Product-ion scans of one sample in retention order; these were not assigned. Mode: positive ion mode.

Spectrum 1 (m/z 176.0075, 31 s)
mz_array: [86.0039,86.9998,95.0079,97.9869,100.0175,104.0115,116.0059,117.9971,125.0120,134.9773]
intensity_array: [35,5,100,5,3,32,10,5,4,2]

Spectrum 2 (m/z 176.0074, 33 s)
mz_array: [76.9766,77.0016,86.0009,95.0078,95.0750,96.0015,100.9814,102.9516,104.0130,116.0041,118.0001,125.0110,146.0088]
intensity_array: [12,25,58,57,15,14,15,9,100,58,15,15,35]

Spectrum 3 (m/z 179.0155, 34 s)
mz_array: [97.0071,101.0027,102.0881,138.9971,142.9540,156.9879,158.9742]
intensity_array: [43,100,8,6,10,10,7]

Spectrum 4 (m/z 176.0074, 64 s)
mz_array: [86.0084,95.0101,96.0147,104.0156,116.0070,120.9641,125.0139,136.9564,146.0085]
intensity_array: [10,100,16,78,32,8,24,13,20]

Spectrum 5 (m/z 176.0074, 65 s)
mz_array: [76.9955,77.9882,86.0035,86.9549,86.9946,95.0090,95.9990,98.0005,104.0140,105.0203,115.9974,138.9749,146.0054,154.9790]
intensity_array: [6,3,27,4,27,100,11,5,35,4,8,3,5,3]

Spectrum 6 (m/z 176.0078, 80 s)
mz_array: [86.0053,95.0085,104.0160,114.0121,116.0050,116.9944,125.0059]
intensity_array: [24,100,31,8,9,9,21]

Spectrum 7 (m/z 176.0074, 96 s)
mz_array: [77.0002,77.9840,86.0052,86.9952,87.9993,95.0097,95.0295,95.0654,104.0146,106.9996,116.0054,116.9969,125.0065,146.0059]
intensity_array: [12,11,42,6,9,100,13,5,78,10,58,9,10,13]

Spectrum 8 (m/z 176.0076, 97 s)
mz_array: [77.9818,79.0221,85.9634,86.0048,87.0037,95.0101,96.0105,104.0137,108.0101,116.0064,118.9943,125.0102,146.0077,171.9954]
intensity_array: [7,5,3,29,11,100,8,31,6,34,6,11,5,5]

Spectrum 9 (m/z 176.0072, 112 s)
mz_array: [77.0029,85.9879,86.0041,86.9890,95.0095,95.9995,104.0138,105.0141,106.9993,116.0061,125.0110,137.1366,146.0081,162.0443]
intensity_array: [7,5,33,5,100,22,36,5,9,46,13,6,9,4]

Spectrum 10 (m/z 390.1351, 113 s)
mz_array: [105.0331,106.0387,123.0793,149.0223,179.0647,187.1117,202.0462,304.1311,341.0161]
intensity_array: [100,21,8,11,14,4,5,3,5]

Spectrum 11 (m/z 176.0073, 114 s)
mz_array: [77.9869,86.0032,86.9853,95.0099,95.9985,104.0152,105.0161,107.0016,108.9985,109.9887,116.0064,125.0107,137.0033,146.0072]
intensity_array: [3,36,5,100,6,31,5,4,3,10,16,19,4,9]

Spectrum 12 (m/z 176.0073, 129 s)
mz_array: [77.0004,77.9827,85.9792,86.0046,86.9958,95.0095,95.9977,104.0147,106.9998,107.9990,116.0069,125.0104,137.1785,146.0112]
intensity_array: [13,7,11,11,20,100,25,65,8,6,27,41,11,14]

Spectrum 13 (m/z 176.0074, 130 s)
mz_array: [86.0028,86.9916,95.0093,104.0155,106.9969,107.9915,116.0067,118.9475,137.0045,146.0104,160.0745]
intensity_array: [17,4,100,32,4,7,15,2,3,5,2]

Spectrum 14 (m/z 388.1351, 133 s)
mz_array: [79.0494,163.0429,165.0452,181.1387,206.0785,224.0930,244.0711,251.0570,278.0940,284.1249,299.0871,343.1468,370.1321,388.1401]
intensity_array: [12,28,10,11,19,100,16,16,10,12,11,11,35,25]

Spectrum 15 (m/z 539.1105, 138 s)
mz_array: [95.0479,137.0990,145.0302,163.0410,164.0399,175.0805,272.9890,328.1697,331.0799,341.0643,346.1329,360.1605,377.0873,521.1003]
intensity_array: [15,20,17,18,19,22,18,18,16,40,29,16,100,37]

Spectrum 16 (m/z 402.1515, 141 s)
mz_array: [93.0351,106.0654,118.0664,134.0606,150.0918,162.0553,162.0949,178.0900,180.0662,206.0829,224.0921,225.0937,370.1293,402.1567]
intensity_array: [8,8,5,23,10,14,5,6,8,35,100,6,26,36]

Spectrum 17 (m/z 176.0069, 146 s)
mz_array: [76.9998,86.0041,86.9676,86.9994,87.9944,95.0106,95.0865,97.0037,104.0135,108.0146,116.0061,118.9967,125.0134,129.0095]
intensity_array: [7,15,4,12,9,100,6,7,35,7,33,5,8,5]

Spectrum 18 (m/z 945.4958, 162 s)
mz_array: [85.0311,95.0495,97.0655,98.0682,113.0606,127.0403,127.0765,145.0856,177.0766,267.2061,273.1352,295.2030,313.2173,331.2260]
intensity_array: [7,25,100,6,17,10,14,49,7,10,15,10,35,23]

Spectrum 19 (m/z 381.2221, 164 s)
mz_array: [145.1013,157.1007,159.0848,159.1154,169.1004,215.1447,248.1523,267.1776,281.1909,291.1712,309.1867,310.1960,327.1949,345.2074]
intensity_array: [36,38,31,41,57,47,35,48,56,52,100,31,65,46]

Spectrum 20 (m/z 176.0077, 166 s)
mz_array: [78.9919,79.0223,86.0049,86.9940,90.9749,95.0082,96.0053,96.9917,104.0154,108.0135,113.0207,116.0053,137.1163,146.0077]
intensity_array: [5,5,15,4,7,100,13,5,61,4,6,21,4,4]

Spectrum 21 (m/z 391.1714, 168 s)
mz_array: [163.0404,198.0681,211.0779,212.0819,226.0641,240.0791,253.0497,254.0569,255.1036,269.0820,270.0855,271.0624,272.0646,287.0985]
intensity_array: [5,5,5,3,3,4,16,5,4,100,13,13,3,2]

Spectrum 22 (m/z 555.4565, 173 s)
mz_array: [95.0859,107.0846,109.1002,119.0874,121.1021,123.1151,133.1022,147.1167,153.1257,203.1812,289.2579,465.4080,483.4120,484.4154]
intensity_array: [60,54,74,43,96,46,60,58,84,42,50,53,100,58]

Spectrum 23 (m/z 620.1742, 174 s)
mz_array: [197.0451,209.9990,238.9809,257.0392,262.0325,270.0439,275.0060,301.1120,321.0755,323.0923,329.0875,338.0899,361.0528,470.1317]
intensity_array: [62,24,14,13,35,15,15,41,26,21,73,57,17,100]

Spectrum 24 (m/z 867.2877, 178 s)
mz_array: [85.0268,97.0273,115.0405,127.0381,129.0538,133.0484,225.0785,229.0691,243.0847,259.0825,261.1021,279.1057,295.1041,309.1186]
intensity_array: [31,100,41,31,43,52,74,42,28,24,27,91,61,35]

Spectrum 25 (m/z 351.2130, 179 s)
mz_array: [79.0211,105.0709,121.0971,147.0924,167.0890,175.0508,201.1644,221.1552,241.2014,259.1166,287.1932,315.1896,339.1790,342.1704]
intensity_array: [100,38,41,26,23,25,37,32,24,34,49,33,38,32]

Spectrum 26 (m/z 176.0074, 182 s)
mz_array: [76.9977,86.0053,86.9942,95.0086,96.0004,102.9530,104.0125,107.0010,116.0070,116.9975,125.0045,126.0140,146.0100]
intensity_array: [5,43,7,100,17,17,53,9,59,10,16,9,16]

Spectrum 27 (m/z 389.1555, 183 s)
mz_array: [135.0461,211.0758,239.0688,240.0715,255.0668,267.0663,268.0689,269.0817,270.0845,295.0959,313.7261,315.0855,325.1430,326.1494]
intensity_array: [6,10,18,4,15,10,3,100,15,12,2,5,19,4]

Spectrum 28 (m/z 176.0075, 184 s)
mz_array: [79.0226,86.0040,86.9932,90.8720,95.0091,104.0139,105.0121,106.9938,108.0120,109.9840,116.0051,116.1029,125.0114,146.0075]
intensity_array: [3,14,6,4,100,55,3,5,7,2,38,3,3,4]

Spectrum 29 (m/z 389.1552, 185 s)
mz_array: [76.9314,155.0860,188.9667,190.9652,230.9524,232.9574,239.0680,260.1968,269.0537,269.0823,270.0850,295.0852,325.1458,326.1438]
intensity_array: [13,11,10,10,11,12,19,10,16,100,16,12,15,12]

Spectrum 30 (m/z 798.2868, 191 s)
mz_array: [135.0450,136.0548,154.0628,163.0402,183.0673,195.0668,197.0824,198.0874,342.1092,359.1182,360.1240,391.1414,392.1404,408.1659]
intensity_array: [5,3,5,10,21,21,100,9,4,9,6,37,6,4]

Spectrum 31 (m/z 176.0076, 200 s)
mz_array: [77.9894,78.9966,79.0161,86.0043,86.9939,95.0102,96.0005,104.0145,107.0040,109.9899,116.0073,125.0116,137.0024,146.0062]
intensity_array: [4,6,6,17,12,100,18,43,4,4,25,24,11,4]

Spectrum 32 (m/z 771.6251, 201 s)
mz_array: [81.0709,107.0855,109.1004,119.0854,123.1162,135.1193,149.1322,153.1308,161.1317,189.1650,627.5580,645.5723,663.5738,664.5818]
intensity_array: [56,58,100,53,51,41,43,42,48,51,41,67,99,37]

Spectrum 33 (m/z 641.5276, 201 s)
mz_array: [95.0871,107.0877,109.1038,121.1022,123.1176,135.1187,147.1191,149.1331,161.1366,163.1508,189.1653,533.4762,551.4853,552.4927]
intensity_array: [39,40,25,49,35,30,47,43,25,30,26,61,100,35]

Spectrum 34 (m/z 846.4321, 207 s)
mz_array: [107.0886,119.0867,120.0885,129.0566,133.0631,135.0827,136.0854,147.0701,229.1960,281.1390,394.2247,414.2696,415.2149,416.2198]
intensity_array: [16,100,4,8,3,53,3,7,5,18,3,3,63,8]

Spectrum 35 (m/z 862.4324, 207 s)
mz_array: [83.0506,85.0301,93.0702,95.0873,111.0438,121.1015,129.0569,149.1405,153.0553,159.1193,171.0692,229.1952,273.0982,274.1032]
intensity_array: [14,19,11,14,79,21,17,10,90,11,21,17,100,16]

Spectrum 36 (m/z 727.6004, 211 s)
mz_array: [81.0690,107.0846,109.1020,121.1024,135.1179,147.1192,149.1320,175.1504,189.1652,201.1673,303.2734,601.5379,619.5512,620.5601]
intensity_array: [14,20,20,45,35,34,19,16,18,15,14,16,100,15]

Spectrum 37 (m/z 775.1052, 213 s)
mz_array: [81.0683,107.0892,121.1012,123.1148,133.1007,149.1294,309.2372,345.2573,361.2757,379.2839,388.2943,397.2974,397.8009,775.1127]
intensity_array: [11,11,24,11,10,14,14,17,11,15,19,100,61,65]

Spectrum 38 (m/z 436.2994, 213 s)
mz_array: [81.0704,105.0715,133.0192,193.0707,215.0989,253.1157,284.2095,309.2296,336.2591,379.7803,388.2872,389.2883,397.2975,397.8006]
intensity_array: [50,29,23,23,22,23,35,27,24,37,41,24,100,30]

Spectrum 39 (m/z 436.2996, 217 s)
mz_array: [81.0702,93.0678,147.1190,163.0263,183.0665,227.0953,251.1308,309.2364,319.1964,342.7628,379.2942,388.7990,396.7892,397.2960]
intensity_array: [33,26,39,27,24,26,26,34,31,24,26,28,26,100]

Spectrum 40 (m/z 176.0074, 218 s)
mz_array: [76.9980,77.9833,78.9906,86.0072,86.9939,95.0084,103.9969,104.0134,111.0103,116.0058,116.9998,117.9827,125.0068,137.0002]
intensity_array: [9,4,5,11,11,100,8,10,7,36,10,5,10,8]

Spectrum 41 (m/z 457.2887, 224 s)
mz_array: [133.0649,143.0702,145.1019,159.0794,161.0605,171.0820,187.1183,197.0949,199.1167,209.0964,213.1284,223.1122,269.1187,287.1348]
intensity_array: [47,55,53,100,95,54,46,77,51,76,57,50,59,59]

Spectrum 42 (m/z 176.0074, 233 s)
mz_array: [76.9982,77.9831,86.0062,95.0100,98.9847,104.0153,105.0120,111.0312,116.0070,116.1583,118.0008,118.9518,125.0130,146.0074]
intensity_array: [16,10,77,67,8,100,10,9,50,9,11,13,11,7]

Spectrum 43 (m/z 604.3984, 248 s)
mz_array: [87.0441,89.0604,103.0396,119.0857,131.0724,147.0626,147.0808,175.0961,177.1257,247.2069,291.2318,335.2583,587.3677,604.4051]
intensity_array: [20,12,46,12,14,12,13,21,20,40,43,12,12,100]

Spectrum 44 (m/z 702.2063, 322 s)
mz_array: [91.0575,167.0545,223.0659,225.0432,285.0095,299.0602,300.0612,355.0714,356.0726,359.0261,360.0305,371.1049,429.0909,445.1155]
intensity_array: [26,25,95,79,73,96,32,100,28,29,24,79,46,23]

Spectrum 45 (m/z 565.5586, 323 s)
mz_array: [281.2997,282.2804,283.2792,299.3060,300.3093,309.3257,310.2542,310.3097,311.3112,327.3343]
intensity_array: [12,100,12,21,6,18,2,95,12,17]

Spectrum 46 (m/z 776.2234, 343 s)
mz_array: [91.0587,223.0631,225.0457,226.0440,281.0539,285.0136,299.0622,300.0641,355.0714,356.0738,359.0234,371.0993,373.0960,429.0907]
intensity_array: [38,29,39,21,12,45,100,23,50,16,19,40,12,36]

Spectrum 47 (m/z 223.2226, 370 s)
mz_array: [77.0394,81.0691,92.0589,93.0703,94.0748,95.0487,97.1004,107.0877,108.0889,122.1040,124.1250,132.9476,149.1324,150.1350]
intensity_array: [10,26,43,25,33,15,12,31,19,16,21,19,33,100]

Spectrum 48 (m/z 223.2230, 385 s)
mz_array: [91.0549,94.0747,95.0901,105.0446,105.0704,106.0493,107.0854,108.0877,133.9268,149.1320,150.1369,206.1748,206.2035,223.2245]
intensity_array: [43,18,16,20,25,19,70,36,19,44,100,17,34,16]

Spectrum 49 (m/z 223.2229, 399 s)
mz_array: [79.0551,81.0714,84.0879,93.0714,94.0737,105.0478,106.0488,106.0730,108.0955,110.1026,133.0816,136.1198,149.1348,150.1356]
intensity_array: [14,23,13,47,43,18,20,23,21,17,17,36,25,100]

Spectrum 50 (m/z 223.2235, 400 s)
mz_array: [81.0719,91.0489,93.0708,94.0815,107.0865,108.0874,121.1018,122.1042,124.1193,125.1353,135.1186,149.1318,150.1378,206.2002]
intensity_array: [15,23,11,13,58,24,31,29,13,11,15,52,100,39]

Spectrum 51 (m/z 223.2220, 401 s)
mz_array: [80.0573,92.0619,93.0725,94.0582,109.0663,110.1074,121.1027,124.1223,135.1167,148.1298,149.1002,149.1348,150.1368,206.2015]
intensity_array: [12,13,19,11,11,13,27,25,12,14,12,33,100,29]

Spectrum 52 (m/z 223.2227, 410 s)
mz_array: [79.0513,80.0604,82.0728,92.0512,93.0693,105.0483,107.0864,109.1028,121.0956,136.1232,149.1301,150.1356,206.1956,223.2244]
intensity_array: [22,12,15,11,30,24,16,16,14,30,29,100,13,15]

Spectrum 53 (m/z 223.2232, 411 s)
mz_array: [79.0507,81.0683,82.0764,93.0676,106.0733,107.0840,108.0884,119.0571,121.1008,122.1010,149.1317,150.1353,206.2000,223.2248]
intensity_array: [13,14,11,22,22,44,15,9,19,9,50,100,23,10]

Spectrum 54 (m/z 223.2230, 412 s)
mz_array: [81.0717,91.0541,93.0701,94.0728,105.0481,105.0708,107.0853,108.0901,122.1041,135.1181,149.1329,150.1348,164.1493,206.1971]
intensity_array: [42,33,58,22,27,24,77,30,35,23,100,83,35,45]

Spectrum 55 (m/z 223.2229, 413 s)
mz_array: [80.0549,92.0571,93.0681,95.0872,106.0757,107.0850,108.0880,121.1028,123.0808,135.1160,149.1297,150.1371,151.1372,206.1981]
intensity_array: [8,22,15,9,8,8,16,17,9,20,75,100,8,32]

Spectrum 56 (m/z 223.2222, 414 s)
mz_array: [77.0348,79.0566,82.0732,83.0846,94.0730,105.0699,106.0726,107.0862,108.0887,120.0656,124.1196,149.1343,150.1366,206.1991]
intensity_array: [10,11,11,13,42,33,11,28,34,21,16,40,100,16]

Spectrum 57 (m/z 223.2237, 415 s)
mz_array: [79.0549,91.0544,94.0737,95.0835,96.0887,105.0426,106.0665,107.0856,108.0880,136.1161,149.1303,150.1368,206.1978,223.2272]
intensity_array: [19,17,24,10,16,13,9,17,11,19,27,100,16,13]

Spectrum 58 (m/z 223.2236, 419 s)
mz_array: [79.0529,81.0698,91.0530,93.0715,94.0739,95.0870,105.0452,107.0861,120.0641,124.1174,135.1167,149.1341,150.1374,206.2037]
intensity_array: [13,19,14,65,11,12,18,22,14,14,12,44,100,26]

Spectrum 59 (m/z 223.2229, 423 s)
mz_array: [91.0543,93.0719,94.0717,96.0909,105.0507,107.0867,108.0891,123.1187,124.1226,149.1339,150.1377,192.1148,205.2004,206.1944]
intensity_array: [20,22,15,11,16,23,29,18,18,36,100,12,15,13]

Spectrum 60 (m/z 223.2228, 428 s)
mz_array: [82.0767,91.0555,94.0749,95.0829,106.0402,107.0851,108.0886,121.0967,122.1049,124.1221,135.1161,149.1335,150.1350,206.2000]
intensity_array: [22,29,17,12,10,22,25,10,11,22,11,39,100,43]

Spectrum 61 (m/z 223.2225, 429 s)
mz_array: [77.0408,79.0546,91.0526,92.0585,93.0684,94.0732,96.0923,105.0462,106.0484,107.0866,108.0900,149.1374,150.1360,206.1950]
intensity_array: [26,22,26,16,18,18,20,27,33,100,25,22,66,31]

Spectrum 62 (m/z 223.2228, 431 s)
mz_array: [92.0583,94.0737,107.0865,108.0888,109.1009,119.0873,123.1148,124.1193,133.0754,136.1218,149.1311,150.1363,154.9379,206.1985]
intensity_array: [13,18,37,27,23,13,13,12,10,26,47,100,10,32]

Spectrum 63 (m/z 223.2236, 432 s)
mz_array: [78.0458,79.0052,79.0547,80.0609,81.0695,91.0562,92.0556,93.0716,108.0889,110.0969,121.1024,149.1331,150.1375,206.1980]
intensity_array: [11,13,12,15,16,30,26,17,25,11,19,18,100,23]

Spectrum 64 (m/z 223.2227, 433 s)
mz_array: [79.0571,91.0543,92.0553,93.0707,95.0848,105.9594,107.0871,110.1025,120.0913,121.1034,136.1213,149.1317,150.1351,206.1966]
intensity_array: [24,31,14,31,17,15,25,27,20,14,28,14,100,26]

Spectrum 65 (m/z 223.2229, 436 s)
mz_array: [87.8775,91.0564,92.0531,93.0702,94.0757,105.0703,106.0731,107.0846,108.0900,109.0977,149.1342,150.1374,164.1536,206.2005]
intensity_array: [9,8,13,19,14,11,15,53,15,16,24,100,10,16]

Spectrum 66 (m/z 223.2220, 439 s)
mz_array: [79.0266,93.0701,94.0770,105.0438,107.0857,109.0640,121.0975,122.1052,124.1217,149.1337,150.1357,175.1469,206.0852,206.2026]
intensity_array: [10,20,11,15,15,17,12,12,18,41,100,10,10,25]

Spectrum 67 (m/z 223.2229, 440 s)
mz_array: [79.0454,91.0547,92.0593,96.0539,107.0865,108.0912,109.1000,121.1015,122.1038,123.1173,149.1362,150.1350,163.1517,206.1980]
intensity_array: [12,22,48,14,20,30,25,35,20,17,48,100,12,41]

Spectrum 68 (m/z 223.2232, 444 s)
mz_array: [81.0732,91.0538,93.0696,105.0639,107.0863,108.0824,110.1065,119.0625,134.0795,134.1066,149.1340,150.1386,205.1998,206.1963]
intensity_array: [16,11,39,12,14,28,12,20,12,11,17,100,14,30]

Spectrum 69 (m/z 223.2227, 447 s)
mz_array: [79.0553,81.0697,91.0550,92.0574,93.0718,94.0743,95.0493,105.0436,107.0874,108.0885,121.1031,137.1323,149.1304,150.1369]
intensity_array: [17,19,10,16,18,21,8,8,26,46,16,8,38,100]

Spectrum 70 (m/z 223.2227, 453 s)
mz_array: [82.0744,83.0747,93.0674,95.0819,106.0471,107.0847,108.0872,109.0991,121.1026,123.1178,136.1198,149.1299,150.1366,206.1966]
intensity_array: [9,9,8,15,12,24,17,9,20,15,18,27,100,38]

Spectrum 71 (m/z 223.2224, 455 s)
mz_array: [91.0538,93.0734,94.0721,105.0702,106.0742,107.0856,108.0896,109.0621,110.1011,123.1192,124.1190,149.1338,150.1372,206.1994]
intensity_array: [24,19,24,25,25,29,13,15,20,33,36,63,100,35]

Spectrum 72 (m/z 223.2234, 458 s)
mz_array: [79.0526,81.0705,93.0694,94.0721,96.0892,106.0772,107.0852,108.0896,119.0707,121.1019,148.1290,149.1357,150.1376,206.1923]
intensity_array: [22,17,28,15,15,23,39,39,16,34,14,62,100,26]

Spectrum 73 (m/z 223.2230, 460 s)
mz_array: [91.0467,92.0613,94.0749,95.0921,105.0478,106.0720,107.0883,108.0906,109.1027,121.1032,122.1064,149.1363,150.1380,206.2022]
intensity_array: [15,17,24,15,25,18,45,14,12,24,12,41,100,48]

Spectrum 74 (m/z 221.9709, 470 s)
mz_array: [81.0689,84.9564,91.0599,93.0693,95.0848,107.0869,109.0995,119.0855,121.1029,122.9375,149.1328,170.9597,180.9863,205.2049]
intensity_array: [8,15,9,48,15,64,8,8,20,10,100,9,14,12]

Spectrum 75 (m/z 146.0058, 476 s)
mz_array: [74.9528,87.9074,88.9508,90.9507,95.0084,104.9865,108.9580,116.9117,116.9440,118.9221,123.9907,128.9726,130.9374,134.9204]
intensity_array: [11,13,12,11,76,12,21,17,12,20,27,11,12,100]

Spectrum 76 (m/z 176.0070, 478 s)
mz_array: [76.9966,86.0034,86.9944,95.0087,95.9913,96.0074,104.0134,116.0044,116.9951,125.0109,146.0066]
intensity_array: [8,22,11,100,4,3,37,36,3,17,13]

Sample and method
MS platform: Maxis II HD Bruker q-TOF
Preparation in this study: Pooled pure compounds per plate column, analysed by LC-ESI-MS/MS on a Maxis II HD Bruker q-TOF in positive mode with one LC method.
Run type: standard
Material: 2-(4,5-dihydroxy-2-methylphenyl)-4-hydroxy-6-methoxybenzoic acid
Study: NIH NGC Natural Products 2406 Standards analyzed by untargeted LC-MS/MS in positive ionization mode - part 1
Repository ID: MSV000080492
